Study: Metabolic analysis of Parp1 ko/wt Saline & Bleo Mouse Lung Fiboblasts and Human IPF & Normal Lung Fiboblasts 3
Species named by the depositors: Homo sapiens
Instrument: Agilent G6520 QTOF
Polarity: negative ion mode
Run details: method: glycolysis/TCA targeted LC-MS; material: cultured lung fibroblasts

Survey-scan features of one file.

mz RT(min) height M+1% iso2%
183.138 5.39 1.7e3 - -
683.591 5.39 1.6e3 - -
302.100 5.39 1.6e3 - -
891.294 5.39 1.3e3 - -
792.570 5.39 1.1e3 - -
185.115 5.39 9.1e2 - -
389.177 5.39 9.1e2 - -
117.017 5.39 8.6e2 - -
680.242 5.41 2.5e3 - -
684.596 5.41 2.0e3 53 -
512.332 5.41 1.3e3 - -
239.214 5.41 1.1e3 - -
809.278 5.41 7.9e2 - -
135.008 5.42 3.1e3 - -
359.224 5.42 9.3e2 - -
428.111 5.42 8.7e2 - -
365.226 5.42 8.7e2 - -
710.278 5.44 3.6e3 - -
209.118 5.44 2.0e3 - -
315.192 5.44 1.3e3 - -
333.006 5.44 1.3e3 - -
1063.380 5.44 1.1e3 - -
247.040 5.44 1.0e3 - -
388.169 5.46 3.5e3 - -
967.379 5.46 1.8e3 - -
901.369 5.46 1.0e3 - -
805.373 5.46 9.5e2 - -
318.111 5.47 3.6e3 - -
241.215 5.47 2.8e3 - -
807.278 5.47 1.8e3 - -
198.073 5.47 1.4e3 - -
359.123 5.47 1.3e3 - -
1052.397 5.47 8.1e2 - -
221.123 5.49 1.3e3 - -
458.186 5.49 1.3e3 - -
712.279 5.51 1.8e3 - -
372.162 5.51 1.4e3 - -
218.031 5.51 9.5e2 - -
221.014 5.51 9.3e2 - -
305.021 5.51 8.7e2 - -
